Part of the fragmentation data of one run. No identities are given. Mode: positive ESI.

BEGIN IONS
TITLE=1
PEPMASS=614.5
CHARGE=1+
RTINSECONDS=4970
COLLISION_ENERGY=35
221.0 3
309.2 2
327.1 2
371.1 3
397.0 2
415.1 100
448.0 4
449.2 7
596.5 4
597.2 19
END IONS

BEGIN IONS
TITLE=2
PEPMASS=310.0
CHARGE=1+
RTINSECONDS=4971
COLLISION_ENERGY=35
201.9 6
203.9 11
243.9 19
244.9 3
246.0 34
247.0 4
267.8 41
282.0 100
292.1 3
310.0 97
END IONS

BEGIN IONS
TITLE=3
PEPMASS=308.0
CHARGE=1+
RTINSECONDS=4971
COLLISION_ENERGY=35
174.9 3
201.9 15
208.0 5
209.1 4
243.9 52
245.0 7
265.9 39
279.9 100
290.0 7
307.9 98
END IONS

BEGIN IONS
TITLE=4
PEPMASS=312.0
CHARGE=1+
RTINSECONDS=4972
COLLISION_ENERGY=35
203.8 13
206.0 9
245.9 44
246.8 5
247.9 16
269.8 48
283.8 93
294.1 17
295.0 6
312.0 100
END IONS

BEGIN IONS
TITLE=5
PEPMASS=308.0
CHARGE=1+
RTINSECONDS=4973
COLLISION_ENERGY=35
201.9 15
207.9 3
209.0 5
243.9 54
245.0 9
265.9 46
279.9 100
281.1 2
290.1 10
307.9 99
END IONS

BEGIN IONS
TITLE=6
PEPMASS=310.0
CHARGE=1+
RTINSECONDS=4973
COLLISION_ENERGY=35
201.8 5
204.0 7
209.0 3
243.9 19
246.0 36
246.9 5
267.9 43
282.0 100
292.1 3
309.9 96
END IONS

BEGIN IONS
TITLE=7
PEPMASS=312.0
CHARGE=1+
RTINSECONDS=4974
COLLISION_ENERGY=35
203.9 12
209.3 5
246.0 34
247.1 7
248.0 18
269.9 35
284.0 100
294.1 12
295.0 4
311.9 90
END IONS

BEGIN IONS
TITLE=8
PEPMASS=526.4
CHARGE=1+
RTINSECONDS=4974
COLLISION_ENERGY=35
220.9 2
327.1 100
414.2 1
509.0 58
END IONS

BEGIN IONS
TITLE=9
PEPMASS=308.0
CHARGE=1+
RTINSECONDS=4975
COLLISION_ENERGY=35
174.9 3
202.0 15
208.0 4
209.0 4
244.0 52
245.0 6
265.8 36
279.9 91
290.1 7
307.9 100
END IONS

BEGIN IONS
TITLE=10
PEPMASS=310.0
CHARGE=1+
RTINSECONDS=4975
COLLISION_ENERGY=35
202.0 5
203.9 9
208.9 4
243.9 17
245.3 5
246.0 35
267.9 38
281.9 99
292.1 3
309.9 100
END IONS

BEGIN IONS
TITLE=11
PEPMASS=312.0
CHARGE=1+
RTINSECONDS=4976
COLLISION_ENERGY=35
203.9 8
205.8 7
246.0 43
246.9 6
248.0 22
269.8 44
283.8 95
294.0 16
294.8 5
311.9 100
END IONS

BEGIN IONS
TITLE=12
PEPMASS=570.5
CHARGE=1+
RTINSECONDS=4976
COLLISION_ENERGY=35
177.0 2
265.0 2
283.0 2
327.2 1
353.1 1
371.1 100
541.4 10
542.4 1
552.4 3
553.1 28
END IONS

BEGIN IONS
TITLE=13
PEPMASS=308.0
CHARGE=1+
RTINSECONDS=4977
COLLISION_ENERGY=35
174.9 3
201.8 15
208.0 4
209.0 5
244.0 51
245.0 7
265.8 36
279.9 100
290.0 6
308.0 92
END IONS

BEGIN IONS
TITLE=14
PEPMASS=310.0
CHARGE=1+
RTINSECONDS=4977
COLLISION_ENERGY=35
201.9 5
203.9 9
244.0 18
245.1 5
246.0 37
247.0 4
267.9 40
281.9 100
291.9 4
309.9 99
END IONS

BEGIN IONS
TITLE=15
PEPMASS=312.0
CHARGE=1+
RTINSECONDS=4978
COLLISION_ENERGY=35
203.9 6
206.1 6
246.0 37
247.0 8
248.0 25
269.8 47
284.0 100
294.0 10
295.1 7
312.0 93
END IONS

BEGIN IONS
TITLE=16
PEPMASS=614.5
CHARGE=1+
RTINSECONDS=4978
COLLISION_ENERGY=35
177.0 2
220.9 2
309.1 2
327.1 2
371.2 3
415.2 100
448.1 2
449.1 5
596.6 5
597.3 17
END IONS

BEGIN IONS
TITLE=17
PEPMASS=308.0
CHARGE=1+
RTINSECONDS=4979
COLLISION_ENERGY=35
174.9 3
201.8 14
207.9 6
209.1 4
243.9 54
245.0 7
265.8 47
279.9 100
290.1 5
307.9 96
END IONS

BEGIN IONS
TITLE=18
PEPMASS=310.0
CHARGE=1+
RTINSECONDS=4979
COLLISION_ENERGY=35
201.9 5
203.8 11
208.2 3
244.0 18
245.9 43
247.0 4
267.9 42
281.9 100
292.1 4
310.0 100
END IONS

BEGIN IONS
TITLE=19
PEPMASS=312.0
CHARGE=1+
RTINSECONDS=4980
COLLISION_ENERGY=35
203.9 10
245.9 38
247.0 5
248.0 21
269.8 40
270.9 4
283.9 100
285.0 5
294.0 13
311.9 87
END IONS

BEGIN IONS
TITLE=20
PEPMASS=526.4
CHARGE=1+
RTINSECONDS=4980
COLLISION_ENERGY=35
220.9 1
283.1 1
327.0 100
414.1 1
490.9 1
509.0 58
END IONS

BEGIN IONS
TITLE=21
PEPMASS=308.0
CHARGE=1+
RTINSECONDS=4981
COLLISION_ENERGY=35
201.9 15
208.0 4
209.0 5
243.9 56
245.0 10
265.9 41
279.9 100
280.9 2
290.0 5
307.9 96
END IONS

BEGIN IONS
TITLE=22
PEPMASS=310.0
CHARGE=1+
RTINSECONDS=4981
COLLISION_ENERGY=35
201.9 5
203.8 11
209.0 3
243.9 17
245.9 40
247.0 5
267.8 43
281.9 100
292.1 3
309.9 96
END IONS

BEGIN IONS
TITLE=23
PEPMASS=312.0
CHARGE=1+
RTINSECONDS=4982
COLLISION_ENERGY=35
176.8 5
203.9 9
205.9 3
245.9 39
246.9 6
247.9 14
269.8 36
283.9 100
294.0 13
311.9 90
END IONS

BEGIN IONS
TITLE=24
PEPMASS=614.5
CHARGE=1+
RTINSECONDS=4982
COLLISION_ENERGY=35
221.0 2
265.0 1
309.0 2
327.2 3
371.1 3
415.1 100
448.1 3
449.2 5
450.2 1
597.0 20
END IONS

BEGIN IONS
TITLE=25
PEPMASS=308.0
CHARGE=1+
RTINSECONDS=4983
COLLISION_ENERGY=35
174.9 3
201.8 13
208.0 4
209.0 3
243.9 49
245.0 9
265.9 41
279.9 100
289.9 6
307.9 92
END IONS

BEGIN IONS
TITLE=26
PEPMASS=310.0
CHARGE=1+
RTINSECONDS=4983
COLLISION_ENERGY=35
201.9 5
203.9 9
243.9 19
245.2 4
245.9 34
247.0 6
267.8 39
281.9 94
292.1 4
310.0 100
END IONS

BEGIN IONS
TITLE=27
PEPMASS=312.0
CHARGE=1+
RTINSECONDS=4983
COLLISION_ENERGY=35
203.8 11
205.9 5
245.9 43
247.0 7
248.0 15
269.8 41
283.9 100
294.0 11
294.9 5
312.0 85
END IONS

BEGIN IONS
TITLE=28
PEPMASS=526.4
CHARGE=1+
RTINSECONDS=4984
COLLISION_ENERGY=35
221.1 2
327.1 100
508.3 4
509.1 52
END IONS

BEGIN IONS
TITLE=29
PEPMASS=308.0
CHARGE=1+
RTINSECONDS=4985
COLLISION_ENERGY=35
174.9 3
201.9 16
208.0 4
208.9 4
243.9 56
245.0 9
265.8 43
279.9 92
290.1 6
308.0 100
END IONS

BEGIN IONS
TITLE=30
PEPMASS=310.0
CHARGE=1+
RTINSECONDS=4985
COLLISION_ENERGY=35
201.9 5
203.9 10
208.9 4
244.0 19
245.3 5
245.9 33
247.0 4
267.8 49
281.9 96
309.9 100
END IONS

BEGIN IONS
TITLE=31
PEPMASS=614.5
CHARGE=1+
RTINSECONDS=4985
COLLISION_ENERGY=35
220.8 1
265.0 2
309.0 2
327.1 3
371.1 3
397.0 1
415.2 100
448.2 3
449.2 9
597.0 20
END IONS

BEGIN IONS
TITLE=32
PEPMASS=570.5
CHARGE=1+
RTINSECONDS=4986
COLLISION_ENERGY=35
176.9 2
221.0 1
265.1 1
283.1 1
327.1 2
371.1 100
541.4 7
553.0 34
561.5 2
END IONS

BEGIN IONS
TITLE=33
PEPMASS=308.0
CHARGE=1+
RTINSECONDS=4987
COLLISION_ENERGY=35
174.9 3
201.8 15
208.0 3
208.9 5
243.9 53
245.1 8
265.9 48
279.9 100
290.0 7
307.9 97
END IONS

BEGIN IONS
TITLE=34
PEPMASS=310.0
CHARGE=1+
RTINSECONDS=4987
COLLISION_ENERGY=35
201.9 4
203.8 9
208.1 3
244.0 17
245.9 39
246.9 4
267.9 44
281.9 100
292.0 4
309.8 88
END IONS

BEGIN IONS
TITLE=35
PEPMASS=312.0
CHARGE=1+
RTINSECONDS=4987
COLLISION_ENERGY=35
203.9 10
205.8 8
245.9 37
246.9 7
247.9 15
269.8 43
283.9 100
294.0 9
295.0 5
311.9 97
END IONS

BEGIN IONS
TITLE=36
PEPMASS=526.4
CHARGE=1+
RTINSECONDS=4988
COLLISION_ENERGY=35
177.0 2
221.0 2
239.2 1
327.1 100
414.2 2
509.0 57
END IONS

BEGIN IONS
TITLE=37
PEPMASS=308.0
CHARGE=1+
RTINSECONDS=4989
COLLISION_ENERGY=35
174.9 3
201.9 13
207.9 5
209.0 5
243.9 58
245.0 8
265.8 43
279.9 95
290.0 6
307.9 100
END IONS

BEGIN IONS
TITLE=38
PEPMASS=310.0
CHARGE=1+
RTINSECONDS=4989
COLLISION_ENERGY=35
201.9 5
203.9 9
208.0 3
244.0 21
245.9 39
247.0 5
267.9 45
281.9 100
292.1 4
309.9 100
END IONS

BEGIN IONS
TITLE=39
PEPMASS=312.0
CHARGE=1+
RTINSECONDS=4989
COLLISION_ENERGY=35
203.8 12
205.8 4
246.0 43
246.9 6
248.0 17
269.8 39
283.9 100
294.1 16
294.9 6
312.0 90
END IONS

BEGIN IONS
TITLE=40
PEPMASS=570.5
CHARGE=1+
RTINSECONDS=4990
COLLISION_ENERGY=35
177.0 2
221.2 1
265.0 1
283.2 1
327.1 2
371.1 100
541.3 8
542.0 3
552.4 4
553.1 26
END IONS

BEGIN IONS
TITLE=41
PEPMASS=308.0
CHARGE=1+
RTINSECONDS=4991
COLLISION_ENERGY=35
174.9 4
201.9 13
207.9 6
209.0 4
243.9 60
245.1 9
265.8 39
279.9 96
290.1 6
307.9 100
END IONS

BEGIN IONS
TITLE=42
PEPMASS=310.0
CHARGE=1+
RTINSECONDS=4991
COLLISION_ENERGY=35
201.9 5
203.9 10
208.0 3
243.9 17
246.0 30
247.0 5
267.9 42
281.9 100
292.2 2
309.9 89
END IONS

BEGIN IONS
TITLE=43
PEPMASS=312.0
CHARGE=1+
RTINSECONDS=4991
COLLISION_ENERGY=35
203.9 10
205.9 4
245.9 38
246.9 4
248.0 16
249.0 4
269.9 36
283.9 100
294.1 8
312.0 74
END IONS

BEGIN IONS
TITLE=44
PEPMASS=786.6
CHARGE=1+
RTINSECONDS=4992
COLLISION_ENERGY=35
313.2 100
331.1 8
337.2 59
495.2 8
513.3 14
574.9 8
575.5 72
593.3 19
733.5 7
751.4 12
END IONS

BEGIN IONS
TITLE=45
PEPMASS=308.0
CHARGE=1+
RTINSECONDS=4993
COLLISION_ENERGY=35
202.0 17
208.0 3
209.0 4
243.9 53
244.9 8
265.8 43
279.9 98
281.0 2
290.1 6
307.9 100
END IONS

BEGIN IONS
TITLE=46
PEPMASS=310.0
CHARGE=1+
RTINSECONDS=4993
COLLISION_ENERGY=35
202.0 7
204.0 12
208.0 4
243.9 20
245.9 41
246.9 6
267.9 44
281.9 94
292.0 3
309.9 100
END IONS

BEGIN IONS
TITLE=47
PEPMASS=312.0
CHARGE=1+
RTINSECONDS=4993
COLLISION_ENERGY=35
203.9 9
206.0 5
211.0 4
245.9 29
247.1 4
248.0 19
269.8 38
283.9 100
294.1 8
312.0 85
END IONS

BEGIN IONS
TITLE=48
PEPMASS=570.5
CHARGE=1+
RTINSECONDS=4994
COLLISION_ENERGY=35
177.1 2
283.2 1
353.0 2
371.2 100
541.3 6
542.1 3
553.0 33
561.6 2
END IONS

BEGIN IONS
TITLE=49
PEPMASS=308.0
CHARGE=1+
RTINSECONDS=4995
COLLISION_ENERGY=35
174.9 3
201.8 19
207.9 4
209.0 6
243.9 62
244.9 8
265.8 46
279.9 95
290.2 6
307.9 100
END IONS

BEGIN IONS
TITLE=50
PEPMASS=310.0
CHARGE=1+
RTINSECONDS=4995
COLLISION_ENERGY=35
201.8 3
203.9 11
209.1 3
244.0 15
245.1 3
245.9 34
246.9 5
267.8 41
281.9 97
309.9 100
END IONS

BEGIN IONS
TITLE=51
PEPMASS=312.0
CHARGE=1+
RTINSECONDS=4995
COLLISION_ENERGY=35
203.6 8
209.9 5
210.9 7
245.8 42
248.0 22
269.8 46
276.0 5
283.9 100
294.0 13
311.9 95
END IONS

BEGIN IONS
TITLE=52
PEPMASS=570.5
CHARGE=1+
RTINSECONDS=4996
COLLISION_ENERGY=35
177.0 3
221.1 1
265.0 1
283.0 2
327.1 2
371.1 100
541.5 12
552.4 3
553.1 27
561.5 1
END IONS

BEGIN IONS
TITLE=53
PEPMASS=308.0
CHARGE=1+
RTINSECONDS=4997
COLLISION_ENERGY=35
174.8 3
201.9 13
208.0 3
209.0 4
243.9 58
245.0 10
265.8 45
279.9 98
290.0 6
307.9 100
END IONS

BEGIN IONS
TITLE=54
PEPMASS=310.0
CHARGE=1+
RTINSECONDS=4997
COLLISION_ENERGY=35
201.9 4
203.9 11
208.0 3
244.0 20
245.1 4
245.9 36
247.1 4
267.9 44
281.9 100
309.9 100
END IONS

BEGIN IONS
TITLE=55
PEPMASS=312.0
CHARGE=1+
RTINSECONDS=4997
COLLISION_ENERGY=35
203.9 12
205.7 6
211.0 8
246.0 42
247.2 7
248.0 20
269.9 51
284.0 100
294.0 8
312.0 85
END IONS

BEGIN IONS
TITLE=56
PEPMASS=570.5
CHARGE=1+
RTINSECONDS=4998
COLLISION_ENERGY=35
176.9 2
265.1 1
283.1 2
327.1 2
353.1 1
371.2 100
541.6 12
552.3 3
553.1 30
561.4 1
END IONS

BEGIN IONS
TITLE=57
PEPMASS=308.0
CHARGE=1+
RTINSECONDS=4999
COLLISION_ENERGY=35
201.9 15
207.9 5
209.0 5
243.9 52
245.0 7
265.9 45
279.9 100
280.8 3
290.1 6
308.0 98
END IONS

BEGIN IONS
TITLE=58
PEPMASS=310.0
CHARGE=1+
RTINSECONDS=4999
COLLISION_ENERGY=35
202.0 6
203.9 10
243.9 18
245.3 6
245.9 33
247.0 4
267.9 46
281.9 100
292.1 4
309.9 100
END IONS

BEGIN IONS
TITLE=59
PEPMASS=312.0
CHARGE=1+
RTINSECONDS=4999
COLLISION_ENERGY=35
203.8 13
206.0 5
245.9 39
247.1 12
247.9 26
269.8 47
283.9 96
294.0 14
295.1 6
311.9 100
END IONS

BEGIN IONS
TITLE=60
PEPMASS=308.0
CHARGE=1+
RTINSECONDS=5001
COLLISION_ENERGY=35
174.8 3
201.9 16
208.0 4
209.0 5
244.0 50
244.9 9
265.9 42
279.9 96
290.0 9
307.9 100
END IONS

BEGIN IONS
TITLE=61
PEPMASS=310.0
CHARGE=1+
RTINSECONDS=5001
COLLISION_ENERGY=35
201.8 5
203.9 8
208.0 4
243.9 18
245.1 4
245.9 39
247.1 5
267.9 43
281.9 100
309.9 94
END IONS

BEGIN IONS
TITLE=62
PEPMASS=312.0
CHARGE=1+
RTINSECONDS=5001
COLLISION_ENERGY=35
203.8 15
205.9 6
210.2 5
245.9 34
248.0 20
269.9 45
283.9 100
294.0 16
295.0 4
312.0 98
END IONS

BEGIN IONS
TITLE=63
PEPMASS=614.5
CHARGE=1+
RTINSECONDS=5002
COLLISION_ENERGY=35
177.1 1
220.9 2
309.1 2
327.1 2
371.2 3
415.1 100
448.2 3
449.2 6
596.5 4
597.1 17
END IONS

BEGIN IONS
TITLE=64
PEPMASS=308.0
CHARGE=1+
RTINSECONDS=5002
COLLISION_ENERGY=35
201.8 14
207.9 4
208.9 4
244.0 50
245.0 6
265.8 38
279.9 100
280.9 2
290.3 7
307.9 84
END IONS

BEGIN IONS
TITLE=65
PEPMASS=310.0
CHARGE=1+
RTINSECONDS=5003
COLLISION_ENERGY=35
201.9 7
203.9 12
243.9 17
245.1 4
246.0 34
247.1 4
267.8 42
281.9 100
292.2 4
309.9 94
END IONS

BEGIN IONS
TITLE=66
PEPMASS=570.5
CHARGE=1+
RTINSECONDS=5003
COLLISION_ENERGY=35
177.0 2
265.0 2
283.1 1
327.1 2
353.1 1
371.1 100
541.5 10
552.3 2
553.0 29
561.6 1
END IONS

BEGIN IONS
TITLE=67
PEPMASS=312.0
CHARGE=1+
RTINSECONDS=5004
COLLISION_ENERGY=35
203.8 9
246.0 33
247.0 7
248.0 22
254.2 4
269.8 46
283.8 100
294.1 11
295.1 4
311.9 80
END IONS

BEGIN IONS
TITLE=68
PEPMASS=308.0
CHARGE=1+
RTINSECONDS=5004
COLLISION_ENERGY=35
201.9 15
208.0 5
208.9 5
243.9 53
245.0 8
265.8 41
279.9 93
281.0 2
290.2 8
307.9 100
END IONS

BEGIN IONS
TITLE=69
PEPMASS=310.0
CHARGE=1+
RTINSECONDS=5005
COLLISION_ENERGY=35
201.9 4
203.8 10
208.9 4
244.0 20
246.0 35
247.0 6
267.8 44
281.9 100
292.0 4
309.9 100
END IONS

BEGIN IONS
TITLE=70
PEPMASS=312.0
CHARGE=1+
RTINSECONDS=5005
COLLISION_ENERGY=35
203.9 11
211.0 4
245.9 35
246.9 4
248.0 23
269.8 34
283.9 100
294.0 10
295.0 7
311.9 83
END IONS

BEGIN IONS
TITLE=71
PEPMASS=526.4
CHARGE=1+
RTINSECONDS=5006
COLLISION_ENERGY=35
177.1 1
220.8 1
239.2 1
327.1 100
414.3 1
508.9 64
END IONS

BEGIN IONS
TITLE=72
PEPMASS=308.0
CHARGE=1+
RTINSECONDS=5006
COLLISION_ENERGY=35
175.0 3
201.9 15
208.0 4
208.9 5
243.9 56
244.9 8
265.8 40
279.9 98
290.1 8
307.9 100
END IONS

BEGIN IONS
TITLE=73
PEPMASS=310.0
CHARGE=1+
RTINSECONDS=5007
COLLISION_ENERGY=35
201.8 4
203.9 10
207.9 4
244.0 17
245.9 38
247.1 6
267.8 41
281.9 99
292.1 3
309.9 100
END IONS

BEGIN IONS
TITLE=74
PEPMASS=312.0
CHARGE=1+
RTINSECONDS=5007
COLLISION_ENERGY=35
203.8 7
210.8 6
245.9 35
246.8 5
247.9 16
269.8 36
283.9 100
294.0 8
295.1 7
311.9 85
END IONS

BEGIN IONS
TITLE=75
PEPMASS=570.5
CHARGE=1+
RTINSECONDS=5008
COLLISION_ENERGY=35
177.0 2
265.1 1
283.1 2
327.1 2
371.1 100
541.6 9
553.0 31
END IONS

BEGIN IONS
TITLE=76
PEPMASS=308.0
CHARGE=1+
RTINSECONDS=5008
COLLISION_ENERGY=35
174.9 3
201.9 15
208.0 4
209.0 4
243.9 57
245.0 7
265.8 42
279.9 100
290.1 7
307.9 88
END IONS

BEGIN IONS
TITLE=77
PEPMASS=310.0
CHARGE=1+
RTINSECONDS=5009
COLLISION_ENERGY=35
201.8 3
203.8 13
207.9 3
243.9 20
245.9 38
247.0 4
267.8 43
281.9 96
292.0 3
309.9 100
END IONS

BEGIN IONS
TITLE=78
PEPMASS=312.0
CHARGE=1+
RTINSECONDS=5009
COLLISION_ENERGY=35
204.0 6
205.8 6
245.9 33
246.9 5
247.9 25
269.8 44
283.8 100
294.0 13
295.1 5
312.0 96
END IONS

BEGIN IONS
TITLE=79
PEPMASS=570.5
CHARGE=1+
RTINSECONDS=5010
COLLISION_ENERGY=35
177.0 2
265.0 2
283.1 1
327.1 1
371.1 100
541.5 11
552.5 4
553.1 30
561.5 1
END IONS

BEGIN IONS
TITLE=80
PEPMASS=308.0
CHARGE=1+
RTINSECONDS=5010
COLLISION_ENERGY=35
174.8 3
201.9 16
208.0 5
209.0 5
244.0 58
244.9 9
265.9 37
279.9 98
290.1 7
307.9 100
END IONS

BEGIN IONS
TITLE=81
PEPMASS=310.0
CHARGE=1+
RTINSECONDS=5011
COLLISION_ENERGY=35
201.9 5
203.9 8
244.0 21
245.1 4
245.9 35
246.9 7
267.9 43
281.9 98
291.9 3
309.9 100
END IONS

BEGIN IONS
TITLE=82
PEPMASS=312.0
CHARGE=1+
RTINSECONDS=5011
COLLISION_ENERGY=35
203.9 10
205.9 6
245.8 40
246.8 4
247.9 17
248.9 4
269.8 43
283.9 100
294.1 14
311.9 90
END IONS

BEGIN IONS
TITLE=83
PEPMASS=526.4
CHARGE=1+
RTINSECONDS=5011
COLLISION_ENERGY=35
176.9 1
220.9 1
239.0 1
327.1 100
509.0 59
END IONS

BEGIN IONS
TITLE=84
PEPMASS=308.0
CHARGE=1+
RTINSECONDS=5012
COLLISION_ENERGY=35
174.8 3
201.9 15
208.0 4
208.9 5
244.0 57
244.9 6
265.9 42
280.0 97
290.0 8
307.9 100
END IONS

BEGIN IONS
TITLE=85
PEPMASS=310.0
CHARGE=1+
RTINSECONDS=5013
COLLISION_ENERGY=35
201.9 5
203.9 10
208.0 4
243.9 19
245.2 5
246.0 36
247.0 4
267.9 48
281.9 100
309.9 99
END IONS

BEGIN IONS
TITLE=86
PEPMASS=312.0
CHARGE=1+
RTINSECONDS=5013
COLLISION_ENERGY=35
203.9 12
205.9 7
211.0 4
246.0 30
247.8 23
249.0 4
269.9 44
283.9 100
294.0 13
311.9 75
END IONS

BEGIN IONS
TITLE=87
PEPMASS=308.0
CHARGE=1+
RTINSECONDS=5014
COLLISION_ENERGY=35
201.9 12
208.0 3
209.0 4
243.9 53
244.9 8
265.9 40
279.9 100
281.0 3
290.1 7
307.9 91
END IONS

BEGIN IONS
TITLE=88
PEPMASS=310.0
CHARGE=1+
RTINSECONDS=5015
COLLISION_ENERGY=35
201.9 5
203.9 9
243.9 16
245.2 5
246.0 33
247.0 4
267.8 42
281.8 93
292.1 3
309.9 100
END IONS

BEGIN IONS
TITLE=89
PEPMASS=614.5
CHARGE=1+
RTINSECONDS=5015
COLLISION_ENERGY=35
177.0 2
221.1 2
265.1 2
309.1 2
327.1 3
371.1 1
415.1 100
448.2 2
449.1 8
597.1 19
END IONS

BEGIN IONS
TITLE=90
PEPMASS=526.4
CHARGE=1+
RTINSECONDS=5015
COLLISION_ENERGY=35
177.0 2
221.0 1
239.1 1
309.2 1
327.1 100
414.2 1
509.0 59
END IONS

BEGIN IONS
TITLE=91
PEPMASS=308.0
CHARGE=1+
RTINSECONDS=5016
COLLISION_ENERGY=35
201.9 13
207.9 4
209.0 5
243.9 57
245.0 8
265.8 44
279.9 95
280.9 3
290.0 7
307.9 100
END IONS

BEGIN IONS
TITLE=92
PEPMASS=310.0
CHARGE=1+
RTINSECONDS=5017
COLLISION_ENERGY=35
201.8 6
203.9 9
208.9 3
243.9 19
245.2 4
245.9 34
247.1 4
267.8 37
281.9 91
309.9 100
END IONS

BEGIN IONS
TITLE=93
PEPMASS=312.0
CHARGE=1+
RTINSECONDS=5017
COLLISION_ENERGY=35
203.8 11
209.9 4
226.8 4
245.9 37
247.9 19
269.9 44
284.0 100
294.0 11
295.0 4
311.9 89
END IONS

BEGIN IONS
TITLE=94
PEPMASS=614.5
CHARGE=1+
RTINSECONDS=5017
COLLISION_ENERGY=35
221.0 2
265.1 1
309.2 2
327.2 3
371.1 3
415.1 100
448.1 3
449.1 6
596.5 4
597.1 20
END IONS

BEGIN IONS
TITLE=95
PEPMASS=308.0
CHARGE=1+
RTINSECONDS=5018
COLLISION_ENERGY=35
174.9 3
201.9 18
207.9 5
208.9 6
243.9 55
244.9 9
265.9 42
279.9 91
290.1 7
307.9 100
END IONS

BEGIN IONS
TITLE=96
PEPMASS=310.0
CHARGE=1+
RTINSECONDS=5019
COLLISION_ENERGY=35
201.9 5
203.8 8
207.9 4
243.9 20
245.2 5
245.9 33
246.9 5
267.8 39
281.9 100
309.9 95
END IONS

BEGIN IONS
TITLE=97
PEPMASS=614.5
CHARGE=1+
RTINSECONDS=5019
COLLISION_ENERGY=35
177.0 1
221.0 2
309.0 2
327.1 2
371.2 3
415.1 100
448.1 3
449.2 8
596.4 4
597.1 18
END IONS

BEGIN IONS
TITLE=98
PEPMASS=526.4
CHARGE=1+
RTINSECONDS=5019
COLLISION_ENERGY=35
176.9 1
221.0 1
283.2 1
327.1 100
414.3 2
509.0 59
END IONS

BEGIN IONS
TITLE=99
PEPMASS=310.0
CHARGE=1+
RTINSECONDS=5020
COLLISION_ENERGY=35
201.8 4
204.0 12
209.0 3
243.9 17
245.9 39
247.0 6
267.8 47
281.9 100
292.2 4
309.9 100
END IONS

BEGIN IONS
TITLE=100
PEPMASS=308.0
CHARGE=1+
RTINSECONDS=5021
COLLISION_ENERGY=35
174.8 3
201.8 14
208.0 3
209.0 5
243.9 52
245.0 6
265.9 39
279.9 100
290.1 6
308.0 85
END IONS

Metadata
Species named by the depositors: Solanum lycopersicum
Acquired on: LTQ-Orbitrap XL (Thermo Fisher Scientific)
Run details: dev stage: stage 3 fruit; organism: Solanum lycopersicum; tissue: fruit; isolate: KTP001
Study: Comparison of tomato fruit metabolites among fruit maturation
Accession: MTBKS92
